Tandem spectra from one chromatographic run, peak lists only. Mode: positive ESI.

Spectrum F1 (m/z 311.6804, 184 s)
m/e: 83.068 84.087 109.107 110.076 111.096 120.085 123.094 129.106 130.046 130.091 131.056 136.082 147.115 152.073 153.062 159.107 161.065 168.065 169.096 173.078 175.122 176.114 177.097 188.072 192.104 195.124 216.978 237.084 239.071 241.132 253.048 257.060 260.193 264.174 270.097 309.180
relative abundance: 12 16 8 15 11 100 8 20 9 9 9 15 13 14 9 7 9 8 8 7 8 8 16 7 11 8 7 8 7 10 8 14 7 32 11 8

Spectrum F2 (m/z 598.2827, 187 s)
m/e: 98.064 110.075 111.101 137.063 145.031 147.111 152.050 156.079 157.083 165.100 167.081 169.100 173.098 177.056 178.057 183.116 187.109 198.085 199.178 215.146 217.118 226.120 244.127 253.136 265.154 267.170 268.175 293.150 299.099 310.129 320.123 393.145 407.153 443.214 444.224 595.305
relative abundance: 4 17 4 8 6 4 3 100 12 3 9 4 5 76 8 4 4 4 4 6 4 5 5 5 4 35 5 4 4 4 4 4 4 7 4 3

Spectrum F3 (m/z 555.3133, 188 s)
m/e: 99.097 100.080 101.084 110.075 116.069 120.075 130.055 136.077 146.063 155.119 156.083 162.055 171.151 172.154 183.147 186.085 187.074 192.068 206.120 218.142 225.091 226.091 227.103 253.209 271.211 365.147 380.181 421.209 422.228 438.229 439.225 520.284 537.303 538.309 539.309 555.315
relative abundance: 6 73 5 7 9 5 7 10 13 22 7 6 27 11 7 7 6 9 15 6 7 7 7 7 17 7 6 34 5 8 7 9 100 41 7 93

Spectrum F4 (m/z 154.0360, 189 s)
m/e: 91.063 100.021 101.040 110.073 116.054 118.065 119.054 128.053 129.071 132.048 145.057 146.063 147.066
relative abundance: 5 5 5 5 5 6 5 100 6 7 16 75 5

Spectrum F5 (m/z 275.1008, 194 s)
m/e: 107.055 118.071 127.059 128.064 129.071 130.069 132.087 137.070 142.071 146.067 154.070 156.083 157.087 159.091 166.066 167.074 168.082 174.081 181.090 183.094 184.076 185.081 186.090 187.043 199.081 202.021 202.088 203.088 209.112 210.110 212.072 220.028 234.952 238.036 239.040 266.034
relative abundance: 10 11 8 17 14 9 6 6 12 8 8 57 10 10 6 7 12 7 8 10 100 22 7 7 6 11 20 6 12 8 8 8 10 19 8 6

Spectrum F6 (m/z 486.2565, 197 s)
m/e: 84.088 86.102 107.052 116.075 141.067 143.121 147.081 149.062 157.104 169.131 176.075 182.045 183.114 197.133 198.124 205.132 206.119 207.120 208.126 215.140 220.130 223.147 229.147 240.099 257.114 276.206 277.191 279.143 294.221 339.088 423.251 425.243 426.241 442.270 443.278 486.253
relative abundance: 6 6 4 7 4 4 4 5 4 4 7 4 5 5 4 16 100 21 4 4 8 8 4 4 5 5 20 5 9 4 4 6 5 8 4 6

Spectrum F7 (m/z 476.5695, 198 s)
m/e: 86.102 110.077 115.091 120.086 121.083 136.078 156.077 157.136 158.140 175.120 177.102 185.130 185.168 191.117 197.130 199.184 201.127 219.149 222.090 229.154 244.163 247.118 247.144 249.109 251.122 258.124 283.167 300.096 311.177 341.120 351.085 352.099 417.216 418.221 458.228 459.276
relative abundance: 16 15 11 89 9 22 9 58 16 33 9 76 21 14 14 9 10 100 9 11 10 13 19 48 88 9 10 9 10 12 14 9 27 17 10 10

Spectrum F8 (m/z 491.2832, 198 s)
m/e: 84.085 86.102 107.054 110.075 122.065 127.094 130.094 136.066 136.077 141.064 143.123 155.121 162.055 165.056 169.136 175.121 177.061 181.102 182.083 192.025 192.101 201.122 213.161 214.193 215.086 229.150 251.062 252.063 258.142 261.128 265.087 266.090 279.135 280.140 376.176 464.249
relative abundance: 12 16 10 11 8 8 7 9 14 19 9 24 8 7 8 8 8 7 10 8 8 9 11 8 8 8 12 8 14 9 50 10 100 11 8 12

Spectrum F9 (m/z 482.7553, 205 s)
m/e: 84.086 86.102 110.074 116.072 126.026 136.078 141.108 147.115 156.078 156.107 159.093 177.055 183.147 185.130 187.145 188.146 206.116 213.089 213.122 215.138 223.116 225.078 225.116 229.154 241.107 251.124 253.143 270.187 277.194 279.168 310.213 373.083 425.210 466.270 480.243 481.232
relative abundance: 10 21 21 10 12 27 13 15 25 13 16 10 10 15 100 11 17 16 16 61 11 17 11 13 17 11 16 11 12 14 10 11 31 13 14 11

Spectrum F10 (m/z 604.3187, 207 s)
m/e: 120.084 136.083 147.078 150.094 162.091 180.103 187.145 198.114 206.118 207.122 215.137 229.153 234.134 244.128 245.128 253.155 256.093 263.173 275.173 277.188 279.132 295.166 313.175 323.158 331.183 341.171 359.175 366.213 425.239 454.267 455.267 520.276 532.287 550.289 551.292 604.317
relative abundance: 18 14 27 27 13 48 42 19 85 14 16 17 17 100 12 13 17 13 29 23 19 23 43 24 28 30 26 14 13 40 15 30 16 26 15 34

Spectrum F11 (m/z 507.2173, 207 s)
m/e: 116.076 136.080 137.060 145.063 171.122 175.120 180.100 183.151 185.090 187.112 190.080 201.123 203.093 208.073 217.129 222.118 227.109 230.134 236.125 241.131 251.103 252.139 263.129 264.124 265.103 266.107 267.121 267.147 278.216 279.133 290.121 297.097 301.082 359.116 409.130 465.262
relative abundance: 9 26 10 13 8 9 14 9 12 9 8 13 12 7 8 7 9 8 18 9 14 8 10 8 100 10 12 8 7 9 8 9 10 9 8 11

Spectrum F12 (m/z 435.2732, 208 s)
m/e: 86.102 110.078 112.080 120.087 130.092 136.079 143.120 144.103 155.085 165.069 166.082 169.134 182.153 187.144 188.152 197.166 204.139 205.137 211.147 215.139 219.142 225.159 226.120 226.164 243.131 243.171 253.153 254.154 260.094 296.119 311.208 317.220 339.201 355.083 368.225 388.251
relative abundance: 6 4 25 8 7 8 5 4 9 4 5 4 4 69 7 5 4 5 5 21 4 100 20 12 4 5 24 6 4 5 12 7 8 4 3 4

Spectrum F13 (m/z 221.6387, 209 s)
m/e: 107.055 116.053 134.063 144.048 148.039 162.057 163.058
relative abundance: 5 4 7 15 6 100 12

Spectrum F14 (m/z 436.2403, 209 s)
m/e: 86.106 91.058 98.104 110.078 112.080 116.075 120.084 121.083 125.074 129.106 130.089 136.080 140.074 147.046 153.101 155.083 155.119 157.104 158.089 169.130 180.077 187.148 194.075 197.165 198.123 204.061 204.135 220.145 225.052 225.131 225.159 226.121 245.067 279.117 290.150 295.209
relative abundance: 13 10 16 23 100 18 29 12 10 11 22 12 15 16 9 29 9 10 9 9 14 43 10 17 14 9 22 19 11 10 95 23 10 9 13 10

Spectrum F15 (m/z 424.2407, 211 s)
m/e: 100.080 101.084 118.090 119.093 120.084 128.073 145.099 159.093 231.172 232.173
relative abundance: 55 4 100 5 9 17 4 6 17 4

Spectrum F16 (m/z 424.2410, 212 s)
m/e: 82.071 86.101 100.081 110.074 118.090 119.092 120.084 128.074 145.102 159.094 213.159 231.171
relative abundance: 5 4 47 4 100 5 5 12 3 3 3 11

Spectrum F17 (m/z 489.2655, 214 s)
m/e: 98.101 114.107 116.074 120.084 130.071 136.080 153.072 156.075 157.102 163.077 165.054 171.151 187.150 191.069 199.145 200.147 201.128 215.140 219.066 227.139 236.128 244.116 251.103 253.155 263.138 270.110 271.102 279.137 290.136 307.168 308.162 313.107 331.117 376.198 471.208 472.218
relative abundance: 9 7 32 31 7 20 6 8 10 15 8 30 7 21 100 13 12 8 11 16 35 8 8 10 27 8 10 10 31 45 7 11 11 8 8 7

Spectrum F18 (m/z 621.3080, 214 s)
m/e: 116.074 120.084 187.145 217.131 222.129 237.128 251.140 261.152 263.138 264.142 265.153 267.169 272.176 279.128 281.150 293.151 295.162 307.133 313.179 323.160 324.160 331.186 331.957 355.149 359.182 375.129 393.973 440.215 455.985 470.219 475.996 477.995 540.002 541.013 558.019 602.028
relative abundance: 51 17 15 13 13 14 27 16 100 12 53 16 13 23 13 35 64 16 53 36 12 29 13 14 24 14 26 27 24 17 23 29 93 14 41 12

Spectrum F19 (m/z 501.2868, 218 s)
m/e: 86.103 110.066 113.073 116.074 120.084 125.103 130.081 132.069 136.083 146.060 153.098 156.079 171.113 176.115 177.054 183.150 187.112 191.070 199.143 204.117 206.109 211.150 224.111 229.120 237.092 240.140 245.148 250.145 257.097 273.142 274.097 279.137 323.157 399.159 425.237 498.275
relative abundance: 10 10 12 21 13 12 11 58 10 10 14 13 10 10 12 10 14 11 12 10 10 10 10 17 15 10 100 10 11 22 9 10 11 12 11 11

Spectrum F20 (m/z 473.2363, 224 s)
m/e: 86.100 97.082 107.053 114.106 115.109 116.074 120.084 123.048 131.132 161.061 187.147 191.074 195.076 219.067 223.076 255.102 256.107 257.108 265.086 269.116 279.099 290.139 297.112 298.116 308.151 315.122 316.126 325.108 333.144 414.190 456.213 473.237
relative abundance: 3 6 10 46 5 7 8 5 16 4 8 4 4 7 18 100 19 3 6 4 5 4 90 21 4 40 5 4 5 16 3 35

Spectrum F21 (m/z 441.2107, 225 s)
m/e: 107.054 114.107 131.051 131.133 147.049 173.061 189.056 205.092 206.120 207.085 225.092 226.092 233.092 239.108 249.093 253.087 260.126 267.101 268.109 277.129 278.136 285.111 286.115 295.095 303.140 319.173 366.172 384.181 385.182 408.191 425.213 426.201
relative abundance: 26 54 5 17 7 6 4 4 8 4 100 9 6 5 4 15 14 42 7 3 6 29 7 5 4 6 3 17 4 8 7 6

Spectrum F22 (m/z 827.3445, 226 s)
m/e: 132.015 180.102 181.076 203.104 209.055 213.121 215.135 229.157 236.130 253.155 263.137 293.107 295.056 300.139 301.116 318.097 356.167 380.681 411.156 412.147 413.166 426.234 427.170 465.208 466.217 487.172 547.207 548.209 568.075 571.228 575.199 576.202 577.204 592.236 626.204 827.336
relative abundance: 7 9 8 8 7 9 10 9 13 9 21 9 11 8 9 7 8 9 25 9 7 7 10 8 7 8 7 7 7 8 100 21 8 7 9 10

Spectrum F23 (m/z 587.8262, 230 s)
m/e: 86.103 101.077 116.076 120.084 130.088 136.079 142.123 147.116 180.104 187.146 188.148 201.121 215.139 229.098 229.158 245.124 260.194 263.138 295.165 303.170 304.165 305.188 329.194 343.162 344.117 357.168 373.281 440.152 469.250 470.234 473.238 474.206 504.322 506.233 585.308 585.353
relative abundance: 9 6 4 6 3 5 4 9 30 100 14 4 31 5 5 3 8 8 4 5 4 3 3 3 7 4 9 3 5 5 4 4 8 4 5 3

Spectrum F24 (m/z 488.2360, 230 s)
m/e: 86.101 108.047 116.074 120.086 122.064 126.058 130.086 136.080 138.058 148.040 159.120 166.052 166.088 167.055 167.078 170.117 173.130 179.077 180.101 181.097 182.103 183.151 201.084 206.129 211.143 217.132 233.133 245.126 251.143 277.160 280.129 295.163 342.167 377.183 470.227 488.239
relative abundance: 8 12 4 11 16 14 5 5 35 7 4 100 5 11 4 5 5 5 5 4 5 6 5 4 12 16 5 5 5 4 11 5 4 5 4 11

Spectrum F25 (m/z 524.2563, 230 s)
m/e: 86.101 110.074 116.074 117.064 118.089 120.087 137.067 143.122 147.049 147.112 180.073 180.105 187.146 199.115 200.094 202.106 212.004 213.125 218.103 218.144 219.103 220.113 228.086 231.140 245.115 249.134 254.064 259.165 275.143 282.035 313.174 331.181 338.127 354.151 522.204 524.258
relative abundance: 5 5 7 6 5 15 4 6 3 4 4 6 4 4 11 4 4 5 100 4 8 8 9 8 9 5 3 6 4 4 4 19 3 3 4 4

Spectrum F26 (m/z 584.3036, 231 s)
m/e: 116.075 129.072 147.115 172.108 173.135 180.104 181.100 187.144 201.119 207.115 215.139 228.146 245.122 247.142 259.106 261.162 263.138 276.171 277.163 293.148 294.180 303.176 311.099 317.112 322.189 329.169 343.163 344.118 356.158 368.159 379.214 391.113 407.216 412.189 469.245 470.256
relative abundance: 9 16 15 10 14 27 27 100 13 12 24 11 10 9 52 10 15 35 9 10 18 9 10 10 13 17 9 16 28 9 9 12 10 9 24 11

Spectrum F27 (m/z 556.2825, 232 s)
m/e: 86.103 116.076 120.083 180.105 187.116 191.069 198.092 210.090 211.144 212.130 217.140 218.104 228.098 230.115 231.141 233.161 237.122 246.112 251.138 255.114 264.125 264.173 265.129 282.139 295.170 311.175 312.177 313.182 323.188 339.167 341.184 359.197 377.199 470.273 471.265 482.268
relative abundance: 14 15 23 56 14 25 26 19 14 47 22 20 17 24 18 26 13 21 27 14 75 20 30 22 15 100 29 31 18 23 34 73 17 19 15 16

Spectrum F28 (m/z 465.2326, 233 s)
m/e: 91.059 109.110 110.075 120.089 125.099 130.092 136.074 138.072 163.075 180.102 191.070 203.120 213.125 214.126 217.090 217.126 220.135 228.041 242.074 245.129 247.092 251.095 254.070 261.097 272.073 273.108 279.162 314.227 343.133 350.214 359.131 361.146 373.096 379.137 463.257 465.234
relative abundance: 4 3 8 6 3 3 5 3 3 7 4 3 3 3 3 3 3 3 3 3 3 3 11 3 4 3 3 3 3 3 4 5 4 4 3 100

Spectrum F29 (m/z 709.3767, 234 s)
m/e: 104.059 116.074 137.064 159.094 165.091 172.079 215.137 229.145 250.144 261.125 263.141 267.170 279.129 299.138 303.169 313.103 314.173 343.167 364.216 372.148 379.148 382.239 389.210 398.193 415.224 420.242 443.220 444.227 447.189 482.275 497.264 589.230 594.321 691.374 692.339 709.379
relative abundance: 4 8 4 7 6 4 4 5 18 4 8 31 5 5 5 4 6 5 5 6 4 4 4 4 11 5 18 9 4 4 4 5 4 8 5 100

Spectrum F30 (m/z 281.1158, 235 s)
m/e: 84.090 91.059 102.054 103.058 104.064 107.053 119.079 120.086 121.089 122.070 130.063 133.068 144.059 145.067 155.092 161.064 161.108 167.001 172.070 173.100 175.046 176.027 177.130 180.030 182.035 187.027 192.017 193.003 194.076 196.098 213.045 235.082 237.048 239.157 247.097 255.099
relative abundance: 5 15 6 61 5 18 7 100 15 5 5 12 6 5 7 8 5 5 5 6 5 6 6 5 5 5 6 7 7 5 5 8 5 5 10 5

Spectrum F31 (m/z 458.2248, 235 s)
m/e: 93.075 120.086 126.095 130.055 130.069 135.112 136.041 136.076 137.043 137.068 159.083 170.065 180.098 181.059 184.093 187.150 204.080 206.117 212.127 221.117 242.079 265.154 267.124 276.164 280.127 283.120 292.152 297.125 309.179 315.110 315.140 316.138 324.097 330.128 440.153 458.224
relative abundance: 6 19 5 4 7 5 100 6 8 9 4 5 7 4 5 4 5 23 5 4 5 14 5 4 5 5 4 8 5 6 6 4 4 5 5 8

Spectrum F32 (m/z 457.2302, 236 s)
m/e: 86.103 98.063 107.052 110.076 116.076 120.088 125.112 126.096 134.059 136.041 143.125 144.105 149.061 187.076 199.142 205.100 206.118 207.121 220.132 229.160 268.044 291.169 292.155 293.152 309.179 310.179 345.109 455.248
relative abundance: 4 4 22 3 5 3 3 15 5 19 7 11 3 4 7 4 100 11 3 3 4 11 11 4 16 4 4 3

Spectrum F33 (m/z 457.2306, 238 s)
m/e: 86.100 107.052 108.057 112.087 116.064 120.083 126.095 129.062 130.071 134.064 136.040 143.115 144.103 155.117 157.138 172.079 175.117 178.088 181.056 202.105 203.058 206.119 207.116 226.124 228.103 232.067 258.125 263.176 270.125 285.127 291.169 292.166 299.114 309.182 315.137 415.233
relative abundance: 16 31 12 7 7 14 21 13 8 26 17 8 22 8 7 11 9 8 8 7 7 100 17 10 9 8 8 9 7 12 12 11 11 32 20 7

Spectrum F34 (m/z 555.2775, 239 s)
m/e: 110.076 120.085 129.108 130.094 136.042 137.045 137.066 153.112 156.080 168.085 169.057 177.095 180.108 187.147 191.069 211.106 212.097 216.100 221.129 229.154 249.122 263.141 264.126 265.156 266.154 311.172 312.183 341.172 343.182 359.197 387.185 500.268 511.255 512.247 553.305 555.273
relative abundance: 4 12 6 4 100 10 5 4 5 4 5 4 13 5 4 5 5 5 19 5 7 5 10 20 7 4 4 4 4 7 5 5 5 4 6 17

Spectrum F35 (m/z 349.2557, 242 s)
m/e: 95.090 120.085 122.106 130.068 131.050 131.090 145.066 155.092 173.065 183.078 197.094 210.069 211.076 221.059 223.065 225.092 226.095 239.106 240.110 244.101 249.089 250.094 251.023 253.086 254.058 254.093 267.101 271.093 272.096 277.083 285.114 295.098 296.098 327.056 341.077 343.084
relative abundance: 20 16 11 11 9 9 10 17 13 14 11 11 24 9 10 100 16 27 12 10 40 16 9 82 10 15 68 50 9 31 11 49 17 9 9 24

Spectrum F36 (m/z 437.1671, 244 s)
m/e: 86.105 95.090 127.057 130.069 168.075 169.098 172.040 180.105 186.087 188.153 197.126 211.113 227.075 227.109 230.120 233.109 266.079 267.057 281.090 288.058 291.062 295.091 306.051 316.061 325.080 343.081 348.089 349.075 350.075 366.090 368.086 378.094 379.102 380.104 420.140 421.150
relative abundance: 6 7 5 8 5 5 5 5 5 6 5 7 5 5 6 6 5 5 5 7 7 5 6 8 5 6 7 19 7 9 5 100 15 9 20 9

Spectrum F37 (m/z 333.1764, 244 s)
m/e: 91.060 107.053 115.062 121.070 131.046 131.087 133.104 145.070 146.065 162.053 165.058 173.062 179.088 180.094 184.094 204.098 207.080 210.068 211.077 212.087 219.083 221.098 223.070 224.080 225.091 231.081 236.125 249.090 250.097 253.083 267.098 268.098 271.097 277.079 295.100 333.178
relative abundance: 7 22 8 8 6 12 8 16 11 6 6 18 30 7 8 9 22 17 9 8 6 23 13 7 60 9 100 28 6 7 40 7 10 13 13 30

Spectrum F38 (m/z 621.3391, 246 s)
m/e: 116.075 120.083 180.104 182.124 211.148 218.097 227.104 229.155 250.152 252.124 261.163 263.138 264.146 295.165 297.143 311.174 313.176 327.166 329.176 331.187 339.168 341.176 357.189 359.181 365.205 375.191 393.972 455.991 457.973 475.992 477.997 540.009 541.010 558.015 567.313 619.334
relative abundance: 37 29 28 18 19 25 18 17 14 62 19 49 15 16 17 100 30 19 55 23 62 17 33 19 28 34 18 30 16 34 34 79 24 30 15 21

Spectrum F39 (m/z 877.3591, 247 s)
m/e: 86.101 115.087 179.073 180.114 181.091 201.123 202.093 215.148 261.116 279.108 293.150 303.112 303.167 319.108 320.139 325.107 325.159 347.174 359.104 380.146 387.189 411.235 417.209 446.151 461.285 480.284 489.251 530.075 536.235 539.197 575.292 625.672 794.396 857.493 874.402 877.363
relative abundance: 6 5 6 6 9 11 8 9 7 6 5 7 10 6 6 7 6 6 6 5 6 6 5 6 7 7 5 5 6 7 9 6 6 7 6 100

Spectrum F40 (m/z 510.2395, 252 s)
m/e: 84.085 116.076 130.096 159.096 162.055 177.055 180.106 195.114 202.055 204.088 205.090 212.101 213.122 215.143 218.092 230.118 231.098 233.165 244.104 247.091 253.206 267.148 272.168 299.158 303.169 317.169 318.177 321.159 325.099 341.155 345.165 357.205 385.202 507.326 508.241 508.279
relative abundance: 9 12 8 9 8 8 20 7 7 100 9 8 8 11 8 10 7 10 10 8 10 8 8 11 8 57 10 8 7 10 12 7 8 7 9 11

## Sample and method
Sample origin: Mus musculus
Acquired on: maXis 4G
Run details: material: feces; treatment: glycocholic acid gavage; time: time point 2; extract: methanol-water (7:3)
Project: Bile acids gavage experiment
